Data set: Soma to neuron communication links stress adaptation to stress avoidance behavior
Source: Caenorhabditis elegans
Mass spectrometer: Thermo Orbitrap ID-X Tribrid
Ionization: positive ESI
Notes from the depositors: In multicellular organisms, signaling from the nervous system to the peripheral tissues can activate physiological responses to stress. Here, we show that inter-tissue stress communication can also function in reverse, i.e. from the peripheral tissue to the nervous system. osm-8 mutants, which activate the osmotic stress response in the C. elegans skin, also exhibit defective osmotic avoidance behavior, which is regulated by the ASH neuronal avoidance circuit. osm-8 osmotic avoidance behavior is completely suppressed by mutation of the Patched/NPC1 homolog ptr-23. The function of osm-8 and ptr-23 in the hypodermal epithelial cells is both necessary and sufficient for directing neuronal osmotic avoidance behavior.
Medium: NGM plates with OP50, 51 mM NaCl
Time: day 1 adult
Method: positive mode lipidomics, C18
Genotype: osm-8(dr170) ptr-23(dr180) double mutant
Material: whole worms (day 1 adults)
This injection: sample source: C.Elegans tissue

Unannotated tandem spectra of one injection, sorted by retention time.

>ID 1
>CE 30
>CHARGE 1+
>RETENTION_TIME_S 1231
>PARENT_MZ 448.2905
MZ height
88.1119 100.0
102.1276 25.5
368.9213 9.9
168.0443 9.7
$$$$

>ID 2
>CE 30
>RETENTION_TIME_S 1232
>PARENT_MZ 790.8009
MZ height
102.1275 100.0
$$$$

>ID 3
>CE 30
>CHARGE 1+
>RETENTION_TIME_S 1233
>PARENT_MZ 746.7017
MZ height
89.0597 100.0
133.0861 92.8
415.0218 73.8
124.9342 68.8
303.6885 66.3
712.6064 62.9
$$$$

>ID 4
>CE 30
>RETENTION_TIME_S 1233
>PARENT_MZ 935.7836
MZ height
614.5217 100.0
121.1016 75.4
613.5167 74.8
109.1017 72.8
107.0854 63.2
135.1171 61.7
105.0699 59.3
159.1162 56.7
612.5170 51.8
133.1011 48.5
201.1651 44.9
175.1483 39.0
119.0853 36.9
131.0855 36.1
$$$$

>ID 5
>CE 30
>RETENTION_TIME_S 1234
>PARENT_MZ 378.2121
MZ height
88.1119 100.0
222.4861 30.5
57.9352 29.6
148.3842 29.6
98.0289 28.5
121.4203 28.5
$$$$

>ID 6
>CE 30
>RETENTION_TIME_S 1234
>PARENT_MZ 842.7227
MZ height
842.7284 100.0
250.2527 88.0
600.5046 57.0
184.0745 50.0
93.0694 45.3
135.1175 44.1
240.1648 35.1
$$$$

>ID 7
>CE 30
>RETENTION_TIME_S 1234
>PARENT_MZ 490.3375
MZ height
88.1119 100.0
102.1279 44.5
333.2794 14.3
227.2039 10.9
$$$$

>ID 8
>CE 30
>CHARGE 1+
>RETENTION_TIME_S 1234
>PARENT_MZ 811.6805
MZ height
811.6779 100.0
220.4944 6.3
311.7956 5.8
184.0753 5.4
$$$$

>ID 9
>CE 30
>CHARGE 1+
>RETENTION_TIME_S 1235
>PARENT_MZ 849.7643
MZ height
581.4532 100.0
559.4685 69.1
609.4810 65.9
95.0850 42.5
587.5021 28.3
549.4943 27.4
571.4618 25.5
328.8219 24.7
685.2441 23.8
616.4343 22.6
129.8552 22.4
240.8466 21.6
$$$$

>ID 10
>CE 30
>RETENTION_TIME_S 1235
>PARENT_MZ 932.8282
MZ height
617.5461 100.0
828.5260 85.4
633.5487 76.5
611.5049 68.4
749.2173 67.4
379.4422 65.3
102.1274 65.3
109.1010 64.4
120.8854 58.0
619.5179 57.7
105.0703 57.0
$$$$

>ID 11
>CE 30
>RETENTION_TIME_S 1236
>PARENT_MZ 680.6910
MZ height
88.1120 100.0
79.0533 47.4
102.1284 43.8
444.3651 40.0
95.0855 35.3
$$$$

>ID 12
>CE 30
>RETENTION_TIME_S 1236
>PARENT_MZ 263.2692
MZ height
132.1383 100.0
146.1544 15.7
108.7434 11.0
167.0778 10.6
249.5238 10.1
78.2528 9.9
92.1532 9.1
$$$$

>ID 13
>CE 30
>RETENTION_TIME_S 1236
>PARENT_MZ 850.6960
MZ height
850.6957 100.0
268.8694 5.9
117.1044 4.4
$$$$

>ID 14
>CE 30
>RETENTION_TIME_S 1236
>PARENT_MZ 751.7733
MZ height
88.1120 100.0
89.1158 9.9
102.1281 5.9
344.9429 4.2
375.2855 4.1
$$$$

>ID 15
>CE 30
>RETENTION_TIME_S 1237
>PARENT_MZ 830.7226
MZ height
545.4566 100.0
575.5060 82.9
563.5040 63.2
547.4764 46.1
184.0733 40.9
250.2527 35.1
123.1058 30.6
654.8347 28.7
$$$$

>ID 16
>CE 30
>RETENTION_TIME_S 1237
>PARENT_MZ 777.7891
MZ height
88.1119 100.0
523.4725 9.0
148.1592 7.6
506.5200 7.2
264.8885 7.0
241.1869 6.9
$$$$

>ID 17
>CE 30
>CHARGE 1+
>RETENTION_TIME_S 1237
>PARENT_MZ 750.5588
MZ height
88.1119 100.0
102.1277 4.1
$$$$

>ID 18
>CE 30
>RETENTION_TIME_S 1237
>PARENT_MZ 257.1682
MZ height
257.1679 100.0
60.9023 12.0
73.9143 11.3
$$$$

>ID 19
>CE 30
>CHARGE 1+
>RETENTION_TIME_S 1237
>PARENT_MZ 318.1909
MZ height
88.1124 100.0
171.0623 71.4
97.0649 67.8
256.1476 54.7
$$$$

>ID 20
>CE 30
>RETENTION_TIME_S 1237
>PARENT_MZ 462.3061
MZ height
88.1119 100.0
102.1273 50.2
359.1939 11.8
432.6589 11.2
$$$$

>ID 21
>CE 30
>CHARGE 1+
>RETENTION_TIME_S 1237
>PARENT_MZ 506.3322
MZ height
88.1119 100.0
102.1278 27.9
62.0350 8.5
63.9122 8.2
$$$$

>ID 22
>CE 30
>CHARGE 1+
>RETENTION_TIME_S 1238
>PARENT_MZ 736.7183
MZ height
88.1123 100.0
78.8609 35.5
218.7512 33.4
95.3758 32.4
136.5588 31.5
99.9791 29.9
$$$$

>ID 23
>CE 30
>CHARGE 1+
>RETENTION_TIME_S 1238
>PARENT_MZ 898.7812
MZ height
478.4952 100.0
95.0861 91.7
114.6308 80.8
575.6127 76.7
143.5229 72.8
$$$$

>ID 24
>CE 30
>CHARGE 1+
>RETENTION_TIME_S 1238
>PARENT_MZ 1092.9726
MZ height
133.7317 100.0
310.4533 90.8
162.0724 87.2
136.8501 82.5
$$$$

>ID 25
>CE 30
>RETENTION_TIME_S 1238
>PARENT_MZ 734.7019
MZ height
88.1120 100.0
97.1012 67.7
639.0734 52.1
225.7748 50.8
170.8193 49.8
$$$$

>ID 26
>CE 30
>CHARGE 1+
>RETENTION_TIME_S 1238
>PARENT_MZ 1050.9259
MZ height
1009.1865 100.0
133.1160 83.8
191.8376 74.1
$$$$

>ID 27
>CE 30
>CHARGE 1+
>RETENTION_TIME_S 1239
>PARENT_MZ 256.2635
MZ height
256.2644 100.0
180.8606 12.2
194.0096 11.0
77.0269 9.6
$$$$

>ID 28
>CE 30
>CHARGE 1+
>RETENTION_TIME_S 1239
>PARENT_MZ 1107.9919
MZ height
1005.4946 100.0
514.8394 92.8
696.1384 84.7
$$$$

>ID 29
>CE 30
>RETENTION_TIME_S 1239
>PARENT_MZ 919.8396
MZ height
102.1274 100.0
268.7821 14.0
349.6814 13.5
173.6631 12.8
$$$$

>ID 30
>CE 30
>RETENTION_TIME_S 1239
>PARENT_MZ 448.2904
MZ height
88.1120 100.0
102.1276 21.4
76.6849 11.8
61.7549 9.8
118.4402 9.5
58.1450 9.5
76.3625 9.3
61.4199 9.1
239.0386 9.0
$$$$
